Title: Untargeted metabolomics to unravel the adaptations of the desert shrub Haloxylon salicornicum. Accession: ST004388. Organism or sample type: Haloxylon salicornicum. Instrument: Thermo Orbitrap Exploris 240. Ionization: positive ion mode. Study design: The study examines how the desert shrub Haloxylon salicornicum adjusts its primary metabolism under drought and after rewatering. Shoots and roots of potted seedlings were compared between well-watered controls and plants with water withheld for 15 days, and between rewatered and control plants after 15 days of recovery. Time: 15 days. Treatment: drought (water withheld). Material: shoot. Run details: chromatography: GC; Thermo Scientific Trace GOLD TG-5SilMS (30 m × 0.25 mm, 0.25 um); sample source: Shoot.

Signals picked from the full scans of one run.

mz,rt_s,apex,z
205.108,947,9.3e7,1
75.026,947,8.6e7,-
75.026,948,8.5e7,-
147.066,948,2.5e8,-
59.031,948,8.6e7,-
73.047,948,2.2e9,1
149.045,948,9.5e8,-
150.045,948,8.1e7,1
157.068,948,2.1e8,-
217.108,948,1.4e8,1
167.056,948,8.5e7,-
129.073,948,3.0e8,-
74.046,948,1.1e8,-
129.037,948,8.6e7,-
117.037,948,1.6e8,-
45.016,948,1.5e8,-
91.057,948,1.3e8,1
89.042,948,1.2e8,-
313.056,949,1.9e8,1
75.026,949,1.7e8,1
254.151,950,1.8e8,1
154.092,950,9.3e8,1
73.047,951,7.5e8,-
128.089,951,9.1e7,1
156.120,951,3.5e8,1
174.113,951,2.5e8,-
100.058,951,7.9e7,1
59.031,951,8.4e7,-
73.047,956,9.1e8,1
147.066,956,9.3e7,-
149.045,956,3.5e8,-
275.113,956,2.8e8,1
292.134,956,9.1e7,1
73.047,960,4.7e8,-
218.103,960,2.0e8,1
73.047,960,4.8e8,-
73.047,966,2.2e8,-
318.150,969,9.6e7,1
305.142,969,8.1e7,1
149.045,970,2.1e8,-
73.047,970,6.1e8,1
217.108,970,1.7e8,1
73.047,973,1.6e8,-
143.053,979,8.2e7,1
73.047,983,6.3e8,-
217.108,983,2.4e8,1
73.047,984,7.8e8,-
149.045,984,2.2e8,-
189.076,984,8.1e7,1
204.100,984,2.1e8,1
191.092,984,1.0e8,1
73.047,989,8.8e7,-
75.026,993,7.4e7,1
159.084,993,1.7e8,1
133.068,993,9.7e7,1
73.047,993,1.3e9,1
217.108,993,3.8e8,1
305.142,993,2.2e8,1
191.092,993,1.4e8,1
45.016,993,8.4e7,1
247.118,993,7.6e7,1
318.150,993,1.1e8,-
73.047,995,1.4e9,1
149.045,995,6.9e8,-
147.066,995,1.8e8,-
333.137,995,1.5e8,1
292.134,995,9.5e7,1
91.057,995,8.1e7,-
57.070,998,1.7e8,-
43.054,998,7.7e7,-
57.070,998,1.8e8,1
71.086,998,1.1e8,1
43.055,998,8.3e7,1
43.054,998,8.1e7,-
73.047,999,3.0e8,-
73.047,1000,1.4e9,1
333.137,1000,6.8e8,1
292.134,1000,1.8e8,1
147.066,1000,1.6e8,-
143.052,1000,2.1e8,1
91.057,1000,9.3e7,-
189.076,1000,8.1e7,-
335.135,1001,8.1e7,-
73.047,1001,1.4e9,-
149.045,1001,5.8e8,-
305.142,1001,1.1e8,1
45.016,1001,9.5e7,-
73.047,1009,3.2e8,-
174.113,1009,8.5e7,-
73.047,1012,4.5e8,1
204.100,1012,1.7e8,-
149.045,1012,1.2e8,-
143.052,1018,1.1e8,-
147.066,1018,1.0e8,-
73.047,1018,8.9e8,1
333.137,1018,3.5e8,1
292.134,1018,1.2e8,1
149.045,1018,3.7e8,-
73.047,1022,1.4e8,-
75.026,1022,1.1e8,1
